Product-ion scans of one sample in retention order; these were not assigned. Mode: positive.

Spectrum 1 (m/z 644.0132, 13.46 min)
mz[273.9356]=0.103
mz[380.8689]=0.077
mz[417.9749]=0.068
mz[518.0125]=0.218
mz[537.9554]=0.065
mz[540.0026]=0.095
mz[541.0173]=0.061
mz[542.0019]=0.075
mz[562.0089]=0.119
mz[582.0132]=0.204
mz[602.0155]=0.389
mz[602.2123]=0.119
mz[603.0081]=0.099
mz[604.0267]=0.097
mz[619.9566]=0.058
mz[620.9740]=0.081
mz[639.9783]=0.063
mz[644.0115]=1.000

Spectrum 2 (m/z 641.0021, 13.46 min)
mz[290.9963]=0.090
mz[300.9919]=0.255
mz[312.8497]=0.075
mz[338.9959]=0.098
mz[392.9762]=0.142
mz[414.9726]=0.129
mz[416.8413]=0.109
mz[494.7142]=0.113
mz[505.0316]=0.073
mz[511.7098]=0.090
mz[511.7578]=0.077
mz[569.4489]=0.079
mz[582.0287]=0.109
mz[602.0121]=1.000
mz[602.3812]=0.069
mz[602.9900]=0.161

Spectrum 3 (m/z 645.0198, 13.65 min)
mz[278.8762]=0.435
mz[290.0199]=0.565
mz[290.8254]=0.426
mz[330.9546]=0.391
mz[445.8337]=0.808
mz[474.9985]=0.843
mz[486.9591]=0.495
mz[570.0837]=0.608
mz[600.0549]=0.313
mz[602.1143]=0.591
mz[603.0286]=0.756
mz[604.8226]=0.278
mz[624.0438]=0.287
mz[639.9835]=0.574
mz[641.4944]=0.887
mz[643.4284]=0.426
mz[643.5036]=0.452
mz[645.0248]=1.000

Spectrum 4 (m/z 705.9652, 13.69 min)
mz[429.7569]=0.112
mz[523.8557]=0.082
mz[542.9252]=0.097
mz[602.0112]=0.243
mz[602.9725]=0.101
mz[603.0896]=0.108
mz[643.9807]=1.000
mz[644.0408]=0.914
mz[644.1091]=0.414
mz[644.5728]=0.114
mz[644.9610]=0.127
mz[645.0045]=0.127
mz[645.0794]=0.118
mz[645.1165]=0.129
mz[646.0699]=0.175
mz[660.2028]=0.099
mz[677.8974]=0.105
mz[685.9396]=0.158

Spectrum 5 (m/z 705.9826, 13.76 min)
mz[366.7903]=0.111
mz[377.2186]=0.260
mz[502.7598]=0.141
mz[545.9070]=0.111
mz[582.0214]=0.130
mz[582.8455]=0.117
mz[599.8597]=0.136
mz[602.0203]=0.358
mz[602.0688]=0.283
mz[604.3091]=0.128
mz[605.4390]=0.115
mz[622.0135]=0.155
mz[622.0450]=0.119
mz[623.0162]=0.125
mz[639.9449]=0.119
mz[644.0093]=1.000
mz[685.9679]=0.206
mz[705.9788]=0.479

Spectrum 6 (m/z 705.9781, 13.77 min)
mz[138.0082]=0.189
mz[367.8726]=0.143
mz[394.0263]=0.157
mz[457.9823]=0.141
mz[521.0523]=0.120
mz[542.9916]=0.153
mz[543.2012]=0.143
mz[600.9554]=0.120
mz[602.0198]=0.893
mz[602.0808]=0.149
mz[603.7266]=0.153
mz[622.0198]=0.444
mz[644.0041]=1.000
mz[645.0351]=0.216
mz[665.9807]=0.201
mz[685.9731]=0.336
mz[703.9946]=0.228
mz[705.9750]=0.816

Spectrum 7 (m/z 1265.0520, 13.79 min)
mz[175.0390]=0.130
mz[558.0106]=0.051
mz[579.6322]=0.057
mz[582.6812]=0.083
mz[594.9534]=0.050
mz[616.3641]=0.065
mz[622.3559]=0.097
mz[644.0075]=1.000
mz[644.1743]=0.072
mz[645.0159]=0.109
mz[646.0196]=0.051
mz[671.7646]=0.045
mz[819.7443]=0.078
mz[1012.9314]=0.074
mz[1015.6470]=0.068
mz[1027.5427]=0.056
mz[1159.7526]=0.070
mz[1163.3159]=0.051

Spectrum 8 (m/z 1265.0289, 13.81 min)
mz[179.0826]=0.095
mz[602.6428]=0.041
mz[608.6982]=0.057
mz[622.0289]=0.102
mz[623.0328]=0.052
mz[643.2070]=0.055
mz[644.0054]=1.000
mz[645.0218]=0.184
mz[648.7621]=0.083
mz[877.1615]=0.051
mz[926.9102]=0.047
mz[1090.2729]=0.041

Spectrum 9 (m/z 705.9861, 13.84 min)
mz[307.9426]=0.165
mz[415.9961]=0.202
mz[416.9571]=0.222
mz[430.9446]=0.155
mz[517.9893]=0.122
mz[518.0253]=0.125
mz[519.9999]=0.140
mz[554.7050]=0.152
mz[582.0078]=0.142
mz[602.0160]=0.661
mz[603.0278]=0.249
mz[622.0314]=0.249
mz[639.4803]=0.125
mz[639.9630]=0.162
mz[644.0197]=1.000
mz[645.0088]=0.254
mz[657.9108]=0.130
mz[690.0038]=0.132

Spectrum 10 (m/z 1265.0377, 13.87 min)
mz[350.8906]=0.147
mz[493.8405]=0.070
mz[516.6099]=0.096
mz[601.7065]=0.044
mz[608.2150]=0.105
mz[613.6545]=0.096
mz[622.0173]=0.073
mz[644.0103]=1.000
mz[645.0074]=0.200
mz[661.2389]=0.048
mz[684.6458]=0.105
mz[713.7193]=0.068
mz[831.4903]=0.061
mz[834.5988]=0.072
mz[902.5646]=0.105
mz[965.6364]=0.059
mz[1063.8790]=0.094
mz[1139.7458]=0.048

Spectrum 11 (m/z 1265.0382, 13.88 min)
mz[239.0949]=0.079
mz[473.1478]=0.066
mz[588.6356]=0.044
mz[622.0267]=0.102
mz[623.0253]=0.080
mz[642.6771]=0.070
mz[644.0070]=1.000
mz[645.0164]=0.195
mz[645.0647]=0.047
mz[645.8655]=0.053
mz[682.0595]=0.043
mz[705.0540]=0.068
mz[1047.9650]=0.063
mz[1097.5410]=0.063
mz[1165.5017]=0.059

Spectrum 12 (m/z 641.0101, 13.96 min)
mz[300.9722]=0.194
mz[405.7987]=0.116
mz[416.7201]=0.161
mz[509.7528]=0.282
mz[524.6824]=0.136
mz[539.9866]=0.335
mz[540.9921]=0.175
mz[565.7607]=0.238
mz[582.0847]=0.213
mz[598.6796]=0.177
mz[601.9888]=1.000
mz[602.0657]=0.554
mz[602.1156]=0.374
mz[602.1700]=0.122
mz[602.2097]=0.166
mz[603.0153]=0.338
mz[622.9630]=0.208
mz[630.9835]=0.133

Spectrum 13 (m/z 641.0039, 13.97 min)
mz[99.9968]=0.109
mz[329.0121]=0.108
mz[396.9995]=0.083
mz[404.9154]=0.095
mz[448.0908]=0.078
mz[518.0143]=0.112
mz[520.0026]=0.060
mz[538.0006]=0.059
mz[541.0034]=0.129
mz[558.8376]=0.138
mz[578.8679]=0.084
mz[581.1111]=0.151
mz[582.0425]=0.063
mz[583.0179]=0.131
mz[602.0265]=1.000
mz[603.0298]=0.096
mz[622.1361]=0.059
mz[641.0048]=0.347

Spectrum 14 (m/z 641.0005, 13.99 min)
mz[312.8561]=0.323
mz[374.1624]=0.341
mz[408.8413]=0.312
mz[436.0057]=0.288
mz[452.7961]=0.235
mz[499.9395]=0.282
mz[509.7515]=0.229
mz[548.0058]=0.418
mz[581.9766]=0.335
mz[601.9496]=0.529
mz[602.0116]=1.000
mz[602.0579]=0.800
mz[602.1147]=0.500
mz[602.9644]=0.476
mz[603.0206]=0.194
mz[604.0651]=0.371
mz[619.9034]=0.694

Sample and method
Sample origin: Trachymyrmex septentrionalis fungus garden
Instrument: maXis
Method: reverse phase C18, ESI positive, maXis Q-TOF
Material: fungus garden
Extract: dichloromethane-methanol 2:1
Latitude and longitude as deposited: 34.58 N, 78.45 W
Study: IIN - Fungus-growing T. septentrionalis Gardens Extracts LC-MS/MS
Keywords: Trachymyrmex septentrionalis, Fungus-growing ants
MassIVE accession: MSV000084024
